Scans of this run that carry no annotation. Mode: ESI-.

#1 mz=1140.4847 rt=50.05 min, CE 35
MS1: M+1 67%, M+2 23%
m/z	769.459	896.428	898.510	900.500	993.491	1011.445	1104.419	1122.470
RA	67	48	105	69	316	389	46	999

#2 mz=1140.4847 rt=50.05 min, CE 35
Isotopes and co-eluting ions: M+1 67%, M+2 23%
m/z	769.344	896.422	898.425	899.441	900.485	993.453	994.496	1011.481	1012.469	1122.482	1123.484
RA	51	51	85	50	48	332	171	433	162	999	479

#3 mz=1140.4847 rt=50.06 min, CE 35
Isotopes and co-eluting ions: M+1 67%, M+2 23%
m/z	899.461	900.415	901.439	993.765	994.468	995.498	1011.561	1012.490	1013.523	1123.448	1124.477
RA	65	41	54	59	280	54	54	389	75	999	199

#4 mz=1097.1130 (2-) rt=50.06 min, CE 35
m/z	607.338	618.425	772.476	876.591	982.581	1052.654	1053.781
RA	200	47	152	80	999	330	161

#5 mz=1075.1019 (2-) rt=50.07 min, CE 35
m/z	459.517	602.434	663.578	749.709	809.561	954.552	995.741	1020.118	1033.224	1045.956	1055.202	1058.387	1059.373	1949.857	1973.370
RA	51	61	55	83	52	80	322	127	84	66	132	109	47	474	999

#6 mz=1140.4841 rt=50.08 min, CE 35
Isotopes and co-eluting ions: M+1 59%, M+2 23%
m/z	897.280	899.449	901.496	994.514	995.630	1011.702	1012.534	1013.602	1123.475	1124.485
RA	52	59	49	278	59	81	366	62	999	224

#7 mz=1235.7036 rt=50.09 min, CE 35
m/z	408.406	455.270	779.542	893.590	894.560	1060.680	1104.667	1173.642	1217.634
RA	106	124	50	312	61	163	281	92	999

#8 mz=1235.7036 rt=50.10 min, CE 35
m/z	390.286	408.383	455.327	779.377	893.538	894.563	1037.611	1060.591	1061.616	1104.478	1105.524	1173.757	1174.805	1217.631	1218.668
RA	41	139	178	76	308	243	56	130	67	340	190	66	45	999	582

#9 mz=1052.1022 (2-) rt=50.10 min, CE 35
m/z	439.336	440.390	683.602	684.519	741.681	759.168	767.824	785.359	786.151	794.373	795.065	833.060	850.161	869.199	880.404	881.322	882.045	889.886	890.668	985.950	1032.395	1033.251	1044.548	1045.185	1322.744	1323.740	1459.903	1460.845	1571.110	1571.904	1572.804	1665.824	1666.858	1667.768	1987.388	1989.996
RA	180	73	85	66	61	137	220	178	110	269	87	88	156	118	109	217	98	614	390	91	999	85	397	296	67	99	69	91	123	162	141	59	236	134	96	118

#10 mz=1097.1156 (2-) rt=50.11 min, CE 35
m/z	607.500	772.484	789.504	922.898	938.841	941.601	982.474	1017.686	1051.560	1052.603	1053.537	1979.964
RA	108	190	65	46	51	55	999	41	105	947	174	251

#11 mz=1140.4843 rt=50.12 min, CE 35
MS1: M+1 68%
m/z	770.525	897.406	899.492	900.457	993.526	994.528	995.509	1011.571	1012.479	1013.563	1105.413	1123.490	1124.566
RA	40	46	46	42	47	333	87	50	367	128	53	999	268

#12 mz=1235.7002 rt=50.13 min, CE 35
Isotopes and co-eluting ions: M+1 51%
m/z	408.407	455.433	696.446	779.469	893.557	894.436	1022.574	1060.670	1104.536	1173.771	1217.631
RA	86	127	43	47	320	55	49	160	287	83	999

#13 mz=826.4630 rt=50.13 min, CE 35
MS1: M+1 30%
m/z	583.468	663.385	680.455	695.462	697.462	790.525	808.499	809.642
RA	148	96	226	48	54	52	999	96

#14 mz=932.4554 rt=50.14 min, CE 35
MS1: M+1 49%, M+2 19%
m/z	686.420	817.478	897.466	914.480	915.560
RA	89	195	482	999	124

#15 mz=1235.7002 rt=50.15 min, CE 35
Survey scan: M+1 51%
m/z	408.325	455.336	555.470	779.366	780.505	893.545	894.576	895.517	1037.408	1060.730	1061.704	1104.527	1105.615	1173.638	1174.680	1217.656	1218.734
RA	242	121	50	87	61	320	330	76	45	103	132	421	199	46	62	987	999

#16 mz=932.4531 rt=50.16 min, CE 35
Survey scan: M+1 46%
m/z	686.481	817.565	897.469	914.466	915.558
RA	58	176	499	999	87

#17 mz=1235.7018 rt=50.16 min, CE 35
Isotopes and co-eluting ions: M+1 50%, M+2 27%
m/z	408.415	455.403	779.523	893.537	894.561	1037.747	1060.707	1104.669	1173.677	1217.609
RA	97	182	62	322	83	46	175	296	86	999

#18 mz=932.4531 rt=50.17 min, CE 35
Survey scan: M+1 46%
m/z	686.507	687.562	817.496	818.577	897.474	898.569	914.479	915.545	916.525
RA	58	50	161	205	255	428	742	999	94

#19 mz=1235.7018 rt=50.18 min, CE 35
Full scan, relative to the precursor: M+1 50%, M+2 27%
m/z	408.414	455.315	893.563	894.586	895.732	1060.603	1061.738	1104.536	1105.555	1173.707	1174.710	1217.627	1218.755
RA	114	152	351	215	41	120	69	387	181	72	50	999	649

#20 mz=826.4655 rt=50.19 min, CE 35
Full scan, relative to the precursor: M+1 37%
m/z	583.496	663.381	680.461	695.425	697.626	790.524	808.502	809.499
RA	96	79	207	47	56	43	999	105

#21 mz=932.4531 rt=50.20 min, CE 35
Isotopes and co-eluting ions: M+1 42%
m/z	686.592	817.512	897.450	914.499	915.559
RA	88	200	479	999	92

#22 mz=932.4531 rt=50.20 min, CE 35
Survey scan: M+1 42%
m/z	686.458	817.471	818.589	897.491	898.533	914.494	915.507	916.447
RA	71	218	124	367	271	999	677	63

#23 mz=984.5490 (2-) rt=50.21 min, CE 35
m/z	940.772	962.681
RA	352	999

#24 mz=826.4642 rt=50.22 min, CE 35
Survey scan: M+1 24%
m/z	583.531	663.361	680.525	697.554	790.449	808.490	809.449
RA	94	120	200	41	51	999	100

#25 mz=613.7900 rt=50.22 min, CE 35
m/z	281.323	282.325	340.119	352.788	368.311	431.284	481.413	486.393	502.425	533.357	595.254	596.177
RA	397	92	220	380	207	887	165	368	463	318	138	999

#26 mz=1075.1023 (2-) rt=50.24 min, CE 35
m/z	459.369	554.122	571.160	575.406	635.398	755.667	761.701	834.611	944.643	1022.102	1031.150	1032.095	1044.605	1045.681	1053.104	1053.717	1054.345	1057.310	1058.670	1060.204	1065.288	1346.814	1684.647	1925.011	1960.854	1965.154	1966.777	1967.607	1975.583
RA	49	52	85	82	60	260	121	56	301	73	282	131	87	276	999	488	56	648	100	351	73	217	44	126	56	148	141	64	51

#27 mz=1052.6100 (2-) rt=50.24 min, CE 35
m/z	439.442	612.251	683.514	740.653	758.784	767.196	768.122	784.697	785.657	793.732	823.467	831.990	848.950	849.724	880.449	881.166	889.294	890.182	939.347	985.199	993.730	1030.934	1031.701	1043.623	1044.399	1321.306	1322.462	1346.824	1421.008	1458.733	1459.925	1569.836	1571.004	1587.867	1664.797	1665.944
RA	214	82	157	128	75	208	62	105	64	429	62	93	76	117	340	103	999	82	133	69	97	190	997	184	225	61	143	61	86	172	101	353	271	106	135	159

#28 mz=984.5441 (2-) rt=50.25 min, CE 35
m/z	940.839	962.826
RA	381	999

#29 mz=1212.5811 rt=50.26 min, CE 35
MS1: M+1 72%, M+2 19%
m/z	1050.586	1092.500	1122.532	1134.578	1152.624	1167.748	1176.540	1189.761	1194.062	1194.694
RA	999	113	317	55	70	52	77	182	69	157

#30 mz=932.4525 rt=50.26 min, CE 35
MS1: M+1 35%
m/z	686.525	687.572	817.532	818.528	897.389	898.539	914.488	915.524	916.566
RA	50	48	142	118	202	451	426	999	109

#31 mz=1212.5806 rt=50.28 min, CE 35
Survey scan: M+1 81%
m/z	1050.540	1092.522	1122.505	1134.588	1152.573	1167.695	1176.492	1189.864	1194.640
RA	999	111	261	72	70	45	87	123	183

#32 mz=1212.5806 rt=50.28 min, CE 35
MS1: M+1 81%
m/z	1050.571	1051.582	1092.561	1122.499	1134.579	1152.476	1176.555	1194.558
RA	999	74	101	273	58	52	75	204

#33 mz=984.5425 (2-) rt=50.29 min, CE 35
m/z	940.767	962.687
RA	411	999

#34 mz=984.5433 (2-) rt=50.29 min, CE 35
m/z	940.593	962.515
RA	434	999

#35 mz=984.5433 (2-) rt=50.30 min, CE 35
m/z	940.970	962.350	962.990
RA	354	97	999

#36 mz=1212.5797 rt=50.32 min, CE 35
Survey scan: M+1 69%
m/z	1050.606	1092.567	1122.483	1134.541	1152.501	1164.664	1176.486	1194.536
RA	999	104	270	58	55	44	82	201

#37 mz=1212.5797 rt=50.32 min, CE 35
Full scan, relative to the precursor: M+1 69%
m/z	1050.510	1051.623	1092.516	1093.461	1104.650	1122.585	1123.559	1134.552	1152.443	1176.620	1177.694	1194.587	1195.669
RA	999	613	116	45	44	278	142	50	115	96	97	260	108

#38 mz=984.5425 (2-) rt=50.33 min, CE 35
m/z	940.556	962.483
RA	392	999

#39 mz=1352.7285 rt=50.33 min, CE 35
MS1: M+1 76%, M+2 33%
m/z	473.266	507.516	654.454	750.364	878.529	992.583	993.682	1055.463	1159.706	1203.562	1290.657	1334.658
RA	83	201	43	53	65	273	73	110	139	248	76	999

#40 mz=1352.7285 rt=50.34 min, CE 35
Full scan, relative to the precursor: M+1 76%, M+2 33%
m/z	473.273	507.417	508.507	750.426	878.475	974.574	992.623	993.631	994.728	1055.502	1056.535	1159.716	1160.799	1203.617	1204.632	1290.642	1334.652	1335.650
RA	97	267	46	41	44	48	246	227	50	142	46	146	91	278	147	65	999	594

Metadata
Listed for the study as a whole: food metagenome, blank sample
Acquired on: LTQ-FT (Thermo Fisher Scientific)
This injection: organism: food metagenome; food: Cheeses (processed)
Data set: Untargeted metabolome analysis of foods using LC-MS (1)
